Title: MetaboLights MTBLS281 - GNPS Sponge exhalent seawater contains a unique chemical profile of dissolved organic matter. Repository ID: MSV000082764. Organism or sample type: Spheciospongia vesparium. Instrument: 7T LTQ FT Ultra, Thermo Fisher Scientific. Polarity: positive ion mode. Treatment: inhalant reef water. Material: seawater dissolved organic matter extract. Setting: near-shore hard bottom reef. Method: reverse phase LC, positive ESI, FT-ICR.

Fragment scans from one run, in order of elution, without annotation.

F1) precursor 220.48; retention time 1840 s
(160.9604, 23); (163.0521, 18); (176.1699, 38); (177.0110, 24); (177.9809, 48); (179.1247, 30); (192.0094, 33); (202.0635, 100); (203.0840, 100); (204.0843, 57)

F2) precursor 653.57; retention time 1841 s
(206.1505, 32); (355.3766, 43); (360.8219, 39); (383.3260, 81); (455.1351, 32); (539.2882, 55); (609.1355, 88); (635.7187, 30); (636.3953, 100); (645.6309, 45)

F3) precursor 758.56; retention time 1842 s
(318.0640, 27); (338.2592, 28); (375.4453, 30); (494.1905, 31); (542.4833, 28); (596.4973, 27); (713.9583, 37); (715.0995, 32); (723.0960, 32); (740.1624, 100)

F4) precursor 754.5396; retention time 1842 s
(387.2339, 5); (466.5453, 5); (551.3643, 5); (564.4091, 4); (571.4078, 8); (626.1851, 6); (695.3736, 100); (696.6936, 4); (727.0580, 6); (737.2568, 6)

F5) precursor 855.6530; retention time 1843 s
(370.0741, 46); (396.3199, 66); (434.2268, 51); (447.3312, 49); (551.2480, 54); (583.7420, 61); (717.3488, 100); (750.4298, 44); (815.9970, 86); (838.1387, 44)

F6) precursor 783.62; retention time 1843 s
(397.3740, 37); (405.0535, 43); (459.3364, 49); (643.2501, 49); (673.3036, 48); (702.6703, 44); (714.9329, 54); (715.4442, 48); (726.0693, 34); (765.2470, 100)

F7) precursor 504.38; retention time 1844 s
(458.4367, 18); (459.3546, 40); (460.2143, 27); (461.4308, 27); (462.1721, 23); (468.0668, 25); (476.1330, 33); (486.2155, 100); (487.2604, 43); (488.1561, 65)

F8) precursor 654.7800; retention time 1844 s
(509.0874, 27); (526.2885, 32); (574.4642, 25); (591.4048, 32); (608.2528, 22); (609.6169, 35); (611.4297, 28); (613.7560, 35); (636.4675, 100); (637.3978, 76)

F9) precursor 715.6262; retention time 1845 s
(449.3273, 29); (552.7338, 38); (579.4125, 31); (595.3844, 59); (613.5039, 29); (622.3812, 28); (657.4880, 85); (687.4043, 43); (697.1487, 100); (698.3308, 56)

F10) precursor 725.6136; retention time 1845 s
(430.9113, 30); (432.1236, 100); (449.0679, 20); (450.0725, 32); (460.1610, 20); (473.3934, 40); (580.3016, 45); (681.8497, 43); (683.3747, 26); (708.2249, 63)

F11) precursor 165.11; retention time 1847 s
(58.8992, 8); (83.0532, 25); (107.0476, 6); (122.0387, 10); (123.0546, 19); (123.9289, 100); (137.0858, 21); (147.0492, 23); (147.9889, 72); (149.8564, 7)

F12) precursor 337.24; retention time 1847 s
(277.1261, 13); (278.1855, 12); (291.0316, 22); (292.1201, 11); (293.0550, 11); (294.2615, 12); (295.2108, 18); (309.2937, 26); (319.1536, 100); (320.1059, 45)

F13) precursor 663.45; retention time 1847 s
(495.2493, 9); (545.1529, 4); (551.1434, 57); (607.2717, 100); (619.3474, 21); (621.3080, 7); (622.3057, 5); (644.9572, 15); (645.5120, 5); (646.3826, 9)

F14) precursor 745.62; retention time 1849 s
(395.0511, 21); (498.6557, 12); (558.2629, 11); (576.4688, 17); (673.3164, 13); (675.2350, 17); (685.3948, 30); (701.1727, 19); (710.4340, 15); (727.2479, 100)

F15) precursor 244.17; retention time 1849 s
(107.9247, 22); (175.9219, 23); (185.0563, 25); (186.0762, 24); (200.0294, 21); (202.0781, 53); (216.0736, 80); (226.2350, 100); (227.1467, 39); (229.2393, 38)

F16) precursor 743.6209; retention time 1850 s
(459.9626, 19); (489.3302, 69); (490.2511, 18); (542.4443, 25); (569.4694, 26); (696.6938, 20); (697.2319, 23); (700.3447, 28); (701.5562, 32); (725.5209, 100)

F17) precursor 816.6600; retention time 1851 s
(378.0247, 6); (504.1179, 6); (505.3845, 5); (522.4382, 11); (758.3566, 47); (770.1054, 5); (774.4131, 11); (799.2778, 7); (807.4796, 7); (816.6501, 100)

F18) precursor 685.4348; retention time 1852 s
(334.2673, 22); (391.2529, 22); (499.3519, 33); (517.5254, 41); (541.1998, 51); (639.2654, 96); (641.2632, 53); (642.0858, 34); (666.6685, 31); (667.4280, 100)

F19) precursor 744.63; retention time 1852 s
(433.4678, 29); (477.4801, 30); (665.5670, 29); (669.2393, 48); (699.4632, 35); (702.4866, 44); (725.7509, 29); (726.4136, 100); (727.3154, 41); (744.6201, 64)

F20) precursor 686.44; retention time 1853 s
(405.1550, 39); (444.3400, 54); (626.1974, 100); (639.5698, 49); (640.9987, 35); (641.8334, 50); (643.5070, 65); (649.2440, 35); (659.1774, 31); (667.6160, 34)

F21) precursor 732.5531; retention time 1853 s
(322.8938, 45); (412.4663, 44); (420.1978, 49); (459.2140, 56); (496.0499, 59); (572.3441, 48); (591.9621, 56); (672.3076, 42); (688.1356, 71); (714.3710, 100)

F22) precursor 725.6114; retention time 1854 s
(247.1977, 7); (402.2021, 9); (431.0079, 100); (473.1983, 9); (489.5682, 7); (580.5922, 8); (588.2951, 7); (679.0325, 11); (682.9216, 7); (707.0961, 8)

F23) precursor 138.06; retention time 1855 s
(56.0856, 15); (84.0689, 19); (95.1278, 16); (96.1214, 20); (103.0739, 29); (106.9583, 8); (109.9654, 68); (110.8947, 50); (120.0090, 68); (121.1212, 100)

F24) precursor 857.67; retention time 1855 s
(281.2919, 37); (367.3634, 56); (495.1636, 49); (567.2790, 39); (681.4061, 46); (725.0327, 55); (725.6476, 30); (757.5914, 78); (815.5963, 100); (839.5380, 32)

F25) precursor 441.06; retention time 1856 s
(395.3090, 19); (396.2857, 28); (398.2441, 26); (405.3262, 17); (412.3159, 22); (413.2209, 31); (422.1693, 81); (423.1391, 100); (424.2229, 17); (428.6860, 17)

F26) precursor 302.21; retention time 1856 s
(200.1093, 20); (216.0906, 21); (242.1261, 33); (243.1035, 21); (258.0850, 25); (259.2785, 24); (260.1170, 20); (274.3146, 38); (284.1619, 100); (285.1466, 68)

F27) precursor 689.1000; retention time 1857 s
(311.3281, 26); (487.2735, 28); (561.4541, 54); (605.0720, 25); (620.6874, 55); (643.0522, 100); (653.5219, 28); (658.5608, 34); (670.1812, 45); (671.0034, 92)

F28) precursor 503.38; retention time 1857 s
(192.9672, 16); (435.0746, 8); (445.1666, 17); (458.3510, 8); (459.2770, 10); (460.0726, 12); (475.2025, 9); (485.1044, 32); (486.1592, 34); (487.1982, 100)

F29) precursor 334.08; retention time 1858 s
(274.1790, 23); (287.0619, 24); (288.2236, 19); (289.2185, 22); (290.3258, 27); (292.0731, 20); (306.3271, 30); (315.1731, 74); (316.1533, 100); (317.1312, 33)

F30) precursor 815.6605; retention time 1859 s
(414.9650, 23); (505.4085, 23); (695.4661, 22); (733.5328, 31); (755.3684, 34); (757.3198, 100); (773.4922, 57); (797.2535, 32); (797.9164, 28); (799.5494, 36)

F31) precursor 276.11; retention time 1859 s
(190.2415, 18); (216.1524, 24); (218.2091, 17); (230.1728, 31); (232.0968, 28); (233.0334, 18); (248.0570, 29); (257.0391, 27); (258.0909, 100); (259.0124, 26)

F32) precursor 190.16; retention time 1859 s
(119.9603, 29); (121.0300, 49); (134.1170, 45); (148.0426, 79); (149.0089, 100); (160.0978, 19); (162.0774, 39); (172.0503, 36); (173.0531, 77); (175.0800, 53)

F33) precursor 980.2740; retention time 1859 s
(428.7591, 100); (479.3349, 64); (517.0099, 51); (626.6611, 41); (731.4323, 94); (753.1821, 54); (795.8491, 42); (920.2379, 37); (921.6998, 53); (933.1407, 54)

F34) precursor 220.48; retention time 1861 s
(162.0813, 24); (164.0796, 21); (176.0315, 30); (177.1154, 27); (178.0095, 31); (179.0108, 28); (192.0232, 25); (202.0490, 70); (203.0861, 100); (204.0312, 55)

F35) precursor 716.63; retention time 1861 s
(426.4824, 37); (486.1250, 24); (611.3920, 28); (630.2298, 23); (631.3193, 23); (648.4828, 29); (658.5114, 40); (673.4072, 81); (698.1377, 82); (699.3664, 100)

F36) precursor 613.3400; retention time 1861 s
(339.2542, 4); (497.2363, 5); (512.8752, 6); (515.0897, 5); (545.1002, 6); (566.9297, 8); (594.3862, 4); (595.1959, 18); (596.1988, 17); (613.3415, 100)

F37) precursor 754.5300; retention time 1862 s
(318.2528, 7); (350.1442, 5); (520.2092, 7); (549.5502, 9); (571.4296, 14); (578.6021, 5); (695.4169, 100); (711.4402, 10); (717.6200, 7); (727.4213, 8)

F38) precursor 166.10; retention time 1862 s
(80.9392, 5); (95.8992, 4); (122.9640, 6); (123.9606, 100); (124.8651, 77); (136.0180, 6); (138.1026, 9); (138.9825, 5); (147.9807, 7); (148.9208, 34)

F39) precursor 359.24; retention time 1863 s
(298.2949, 20); (314.1506, 43); (315.2415, 29); (316.0585, 20); (317.1980, 31); (331.2363, 38); (332.1906, 21); (340.2721, 38); (341.1812, 100); (342.3009, 72)

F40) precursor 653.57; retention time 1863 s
(300.8373, 45); (383.3589, 76); (493.2372, 81); (516.7158, 43); (526.5240, 46); (568.9878, 75); (607.1346, 74); (610.3599, 59); (635.3052, 61); (636.0802, 100)

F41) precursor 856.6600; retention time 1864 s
(419.1442, 72); (453.4186, 87); (477.2357, 64); (578.1901, 78); (666.6995, 100); (696.4474, 73); (720.6830, 88); (787.5775, 69); (812.8159, 75); (837.7632, 69)

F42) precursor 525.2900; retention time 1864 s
(399.4034, 24); (457.1994, 36); (463.3225, 23); (478.9263, 24); (480.1308, 25); (481.1635, 60); (483.2668, 26); (498.1600, 40); (507.3448, 100); (508.3507, 64)

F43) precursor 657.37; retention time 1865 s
(455.2216, 17); (503.4462, 13); (525.3861, 18); (537.5983, 18); (552.3300, 16); (589.5450, 19); (611.5206, 43); (613.1943, 28); (639.2870, 100); (640.1344, 43)

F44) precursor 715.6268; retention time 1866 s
(278.1656, 29); (388.1548, 23); (528.0751, 33); (615.2208, 39); (641.2121, 25); (646.3647, 23); (669.0151, 41); (671.3193, 33); (697.2036, 93); (698.3998, 100)

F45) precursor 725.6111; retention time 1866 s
(431.2425, 100); (432.2623, 68); (450.3545, 32); (573.5695, 34); (599.3351, 29); (666.2697, 29); (682.2477, 43); (684.1939, 31); (708.4311, 55); (709.7101, 32)

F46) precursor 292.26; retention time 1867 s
(219.1828, 100); (232.1835, 5); (233.2304, 3); (246.1754, 5); (248.2623, 3); (249.2417, 3); (264.1895, 4); (265.1903, 6); (274.1853, 27); (275.2601, 16)

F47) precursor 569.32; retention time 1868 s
(297.1220, 22); (485.1373, 24); (501.0161, 29); (509.3953, 26); (510.5757, 43); (522.7947, 29); (525.1534, 39); (526.2328, 25); (551.0988, 100); (551.8439, 27)

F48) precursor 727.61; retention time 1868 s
(355.3189, 37); (407.2184, 46); (432.3124, 49); (437.0935, 33); (473.0863, 28); (481.3738, 38); (669.4520, 39); (681.0874, 31); (681.9055, 43); (709.6573, 100)

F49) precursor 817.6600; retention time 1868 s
(540.3858, 29); (627.3932, 20); (642.4015, 25); (727.3052, 25); (753.2514, 19); (759.3782, 100); (771.0101, 35); (774.9371, 26); (775.6318, 19); (799.0966, 76)

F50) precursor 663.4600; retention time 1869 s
(422.1444, 5); (495.2549, 7); (551.3226, 28); (571.7089, 5); (607.2939, 100); (619.0880, 7); (635.2548, 5); (636.2248, 5); (644.9631, 19); (646.3091, 9)

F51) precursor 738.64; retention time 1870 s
(434.0307, 38); (460.3829, 36); (520.4365, 54); (652.9203, 54); (664.9951, 37); (679.0278, 39); (692.6880, 39); (694.3995, 56); (720.5112, 100); (721.4342, 80)

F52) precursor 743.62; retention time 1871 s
(346.1799, 26); (437.2043, 18); (561.4604, 20); (584.3721, 19); (655.2730, 22); (661.4410, 20); (673.2794, 21); (680.4543, 29); (683.5153, 35); (725.3821, 100)

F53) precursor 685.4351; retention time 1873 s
(277.0139, 32); (525.3228, 80); (581.7244, 32); (639.4102, 77); (641.3896, 28); (642.1403, 33); (642.6727, 38); (666.4656, 38); (667.4026, 100); (668.2089, 53)

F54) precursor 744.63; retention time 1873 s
(293.9850, 26); (410.8408, 30); (473.3457, 29); (495.0986, 31); (515.9804, 35); (519.1355, 25); (676.4669, 66); (680.3745, 79); (701.5941, 26); (726.3137, 100)

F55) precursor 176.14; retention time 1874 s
(107.9787, 56); (133.8697, 63); (134.9963, 100); (146.9564, 21); (147.9512, 55); (148.9304, 21); (158.0630, 29); (159.0891, 81); (160.9869, 55); (166.9735, 35)

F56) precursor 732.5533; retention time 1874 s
(371.4445, 25); (402.1354, 55); (426.2570, 25); (532.5564, 23); (658.4437, 31); (686.0533, 26); (688.2279, 37); (698.5812, 27); (703.9534, 25); (714.3658, 100)

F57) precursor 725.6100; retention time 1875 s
(395.2543, 12); (431.0882, 100); (446.9592, 12); (448.9391, 29); (451.4187, 11); (473.3691, 12); (679.0641, 15); (683.1158, 28); (706.9966, 10); (707.6594, 12)

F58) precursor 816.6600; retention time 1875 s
(372.2126, 15); (426.3447, 20); (453.2881, 19); (455.3847, 19); (506.3610, 19); (544.6024, 16); (753.1264, 22); (758.4673, 100); (774.4058, 31); (776.8350, 25)

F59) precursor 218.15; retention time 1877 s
(126.0865, 17); (172.0961, 16); (174.1830, 29); (175.1006, 27); (176.0931, 66); (177.0160, 64); (190.1296, 42); (200.0226, 100); (201.0258, 48); (203.1069, 29)

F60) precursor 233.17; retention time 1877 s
(151.1182, 16); (174.0490, 18); (188.0019, 29); (189.2138, 28); (191.1093, 40); (192.2095, 33); (203.1094, 28); (205.0851, 35); (215.0352, 100); (216.2235, 34)

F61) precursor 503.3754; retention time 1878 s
(192.9618, 12); (349.3643, 15); (444.1929, 12); (445.1442, 22); (457.1280, 12); (459.1160, 18); (471.2263, 16); (485.1618, 48); (486.1484, 38); (487.2018, 100)

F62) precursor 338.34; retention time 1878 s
(149.1044, 9); (279.0921, 10); (293.0411, 9); (294.1244, 16); (296.1354, 10); (303.3316, 64); (310.1491, 10); (320.1584, 49); (321.2144, 100); (338.3362, 19)

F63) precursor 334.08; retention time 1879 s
(271.9950, 17); (275.1527, 30); (288.1821, 32); (289.1040, 28); (290.2087, 41); (298.1183, 16); (305.9315, 25); (315.2018, 83); (316.1519, 100); (317.1548, 28)

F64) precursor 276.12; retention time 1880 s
(216.0399, 25); (217.2112, 14); (218.0518, 11); (230.1141, 20); (231.9895, 21); (234.1017, 18); (248.0495, 28); (257.1528, 26); (258.0994, 100); (259.1711, 23)

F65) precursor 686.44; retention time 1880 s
(397.2833, 19); (462.2614, 18); (498.2670, 22); (543.5163, 28); (550.0892, 21); (597.3176, 25); (626.6889, 34); (640.2022, 36); (667.7912, 44); (668.3970, 100)

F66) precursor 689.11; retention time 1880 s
(443.0582, 36); (553.0768, 35); (589.2543, 40); (632.8311, 47); (642.9174, 39); (645.4751, 48); (646.0978, 37); (670.4395, 62); (670.9674, 36); (671.5364, 100)

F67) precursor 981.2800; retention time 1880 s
(281.1396, 32); (355.1796, 48); (405.2392, 25); (429.0289, 100); (502.0940, 24); (549.2786, 38); (553.3096, 43); (647.1895, 23); (755.8114, 17); (923.0538, 36)

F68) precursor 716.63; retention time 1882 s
(440.3977, 28); (460.1047, 27); (612.4576, 45); (626.6891, 41); (631.4619, 38); (672.1743, 100); (680.3237, 44); (680.9185, 49); (698.6641, 100); (699.4952, 54)

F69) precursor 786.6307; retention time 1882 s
(356.0645, 16); (490.8626, 19); (526.8370, 45); (663.2768, 100); (684.2662, 31); (706.6509, 21); (728.5380, 22); (744.5306, 34); (768.1527, 27); (769.0341, 37)

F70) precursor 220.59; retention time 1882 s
(161.0736, 24); (162.1189, 24); (176.1545, 30); (177.0460, 30); (178.0142, 61); (179.1319, 34); (193.1541, 25); (202.0882, 58); (203.0885, 100); (204.1107, 81)

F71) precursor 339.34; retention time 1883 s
(268.0503, 13); (280.1300, 8); (294.0834, 8); (295.0413, 9); (296.1040, 15); (297.0932, 12); (304.1956, 50); (311.1426, 11); (321.1013, 52); (322.2032, 100)

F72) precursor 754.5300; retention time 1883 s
(524.2274, 7); (549.3123, 7); (555.2710, 11); (571.4138, 29); (651.4384, 13); (674.0964, 7); (686.4513, 8); (695.3876, 100); (707.8734, 7); (736.5388, 12)

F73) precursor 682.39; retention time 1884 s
(537.4656, 54); (555.1411, 60); (636.3739, 100); (638.3138, 70); (640.3535, 79); (651.7939, 50); (663.5823, 46); (664.1092, 70); (664.6093, 73); (665.2180, 54)

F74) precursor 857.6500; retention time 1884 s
(304.0036, 62); (471.3323, 100); (535.1436, 69); (601.5107, 67); (631.3541, 59); (755.6501, 73); (788.7816, 63); (810.7535, 80); (812.4855, 100); (815.4393, 91)

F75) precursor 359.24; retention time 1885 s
(299.1560, 18); (300.1315, 16); (301.2383, 20); (314.1410, 36); (314.9890, 24); (316.2206, 21); (332.3207, 21); (340.1764, 19); (341.1319, 100); (342.2452, 88)

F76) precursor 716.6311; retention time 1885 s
(254.1656, 30); (411.2231, 48); (424.8804, 29); (447.3709, 46); (574.2350, 33); (653.7300, 27); (660.3917, 28); (689.2363, 31); (699.2411, 100); (700.2199, 40)

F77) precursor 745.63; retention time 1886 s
(294.1864, 35); (382.1608, 27); (407.9957, 29); (409.1600, 34); (628.7696, 48); (635.4148, 35); (677.0339, 73); (699.3263, 100); (701.7070, 31); (727.2975, 55)

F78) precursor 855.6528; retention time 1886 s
(465.9739, 35); (495.1596, 42); (536.1304, 39); (702.3646, 45); (809.7963, 96); (816.4782, 42); (819.0851, 46); (820.3062, 100); (827.3763, 67); (828.6558, 52)

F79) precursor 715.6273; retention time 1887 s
(495.2656, 48); (561.7360, 73); (586.7894, 73); (609.7149, 71); (613.4191, 77); (616.7239, 48); (657.2579, 71); (671.3577, 58); (685.4328, 72); (697.2893, 100)

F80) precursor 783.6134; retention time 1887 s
(315.2478, 22); (400.9380, 32); (405.1261, 31); (418.9704, 22); (431.2686, 22); (468.3139, 27); (506.9765, 26); (666.7395, 25); (737.7457, 25); (765.5046, 100)

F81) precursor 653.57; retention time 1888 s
(361.1319, 26); (389.3167, 24); (401.2030, 46); (560.6492, 32); (606.6440, 25); (608.1715, 36); (610.0259, 36); (618.1802, 27); (635.3297, 100); (636.2510, 36)

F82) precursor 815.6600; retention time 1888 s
(469.0855, 16); (559.4913, 22); (709.5967, 12); (723.2391, 11); (757.5172, 100); (771.2301, 20); (772.0662, 24); (773.3580, 31); (787.4065, 17); (797.4819, 26)

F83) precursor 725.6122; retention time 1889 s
(346.1701, 20); (363.0694, 15); (431.0076, 38); (432.2331, 100); (472.5302, 20); (543.3617, 17); (594.1136, 17); (607.1119, 21); (708.1039, 25); (709.1974, 12)

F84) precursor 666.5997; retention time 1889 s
(309.2203, 31); (546.5246, 40); (599.0109, 39); (603.3498, 59); (607.3557, 81); (619.6323, 45); (620.5319, 34); (623.4923, 31); (648.3891, 100); (649.3038, 96)

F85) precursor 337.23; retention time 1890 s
(255.0647, 19); (278.1157, 15); (292.0227, 21); (293.0782, 26); (295.1494, 22); (309.1758, 33); (310.1994, 16); (319.1837, 100); (320.2528, 40); (337.2289, 40)

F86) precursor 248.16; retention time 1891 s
(178.0699, 21); (188.0400, 29); (189.1341, 26); (190.0854, 26); (205.0667, 36); (206.2032, 27); (207.1201, 23); (220.1436, 22); (230.1764, 100); (231.1481, 38)

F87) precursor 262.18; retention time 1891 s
(202.0817, 20); (203.0314, 26); (216.1742, 12); (218.0684, 23); (219.1369, 33); (220.0910, 24); (234.2976, 12); (235.1715, 12); (244.1656, 100); (245.1308, 17)

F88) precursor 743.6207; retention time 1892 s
(442.3004, 45); (620.4926, 29); (640.6863, 57); (658.4614, 33); (685.2786, 43); (699.4634, 37); (701.5683, 28); (725.2679, 100); (725.9819, 47); (727.7374, 29)

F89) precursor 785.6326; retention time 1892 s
(430.9149, 14); (436.2650, 12); (489.2394, 29); (683.1600, 100); (684.7004, 18); (726.2804, 13); (739.1676, 25); (741.4351, 11); (743.4434, 31); (767.4077, 46)

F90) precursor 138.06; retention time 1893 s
(55.9449, 17); (95.0044, 17); (95.8930, 59); (106.9825, 19); (107.9492, 20); (108.9051, 11); (109.9067, 92); (111.0526, 50); (120.0302, 32); (120.9250, 100)

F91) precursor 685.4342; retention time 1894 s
(431.0958, 33); (616.9877, 56); (624.2110, 49); (627.4468, 46); (638.9381, 34); (639.4901, 100); (642.5360, 54); (649.2368, 35); (657.4786, 47); (667.2772, 64)

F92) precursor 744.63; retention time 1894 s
(420.9525, 37); (512.2552, 36); (618.2424, 32); (687.9266, 29); (698.6138, 33); (700.4655, 87); (701.3240, 35); (726.4499, 100); (727.1987, 37); (729.5577, 45)

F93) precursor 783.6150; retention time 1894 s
(301.2152, 27); (420.8195, 37); (424.3293, 29); (474.1608, 50); (594.0017, 73); (610.3550, 38); (662.0308, 29); (722.7321, 28); (726.6146, 100); (738.8954, 27)

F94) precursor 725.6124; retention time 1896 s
(374.8791, 9); (431.0457, 100); (432.3029, 10); (579.3004, 10); (597.1078, 12); (661.4442, 11); (679.2150, 11); (682.9325, 14); (683.9393, 18); (708.2836, 10)

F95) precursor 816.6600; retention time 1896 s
(476.1964, 18); (656.5532, 26); (680.8196, 20); (714.4744, 14); (736.4037, 23); (747.8251, 16); (748.5060, 31); (758.3138, 100); (774.2672, 39); (798.2006, 20)

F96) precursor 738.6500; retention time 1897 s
(546.9794, 27); (611.1996, 28); (670.4628, 28); (685.3836, 24); (692.2391, 100); (693.0657, 50); (693.9502, 28); (697.4714, 31); (710.0915, 37); (720.0799, 26)

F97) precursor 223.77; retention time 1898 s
(164.1565, 23); (164.9987, 55); (178.0625, 39); (181.1650, 34); (182.0275, 38); (182.8798, 71); (196.1529, 20); (205.2042, 100); (206.1265, 100); (207.1256, 21)

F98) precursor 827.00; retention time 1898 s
(336.0487, 76); (355.2806, 74); (377.0563, 55); (591.5051, 75); (649.3804, 57); (733.3394, 60); (758.8596, 57); (778.5328, 58); (781.1915, 54); (808.5195, 100)

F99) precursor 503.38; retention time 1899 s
(192.9800, 38); (206.8006, 12); (343.1598, 15); (415.0072, 11); (444.1743, 10); (459.2517, 15); (473.0680, 19); (485.1660, 95); (486.2840, 46); (487.2917, 100)

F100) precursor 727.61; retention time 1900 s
(246.9122, 47); (277.0251, 41); (431.8183, 82); (432.9828, 46); (433.5005, 63); (507.8129, 45); (669.3682, 88); (670.1658, 81); (681.0307, 47); (709.3878, 100)
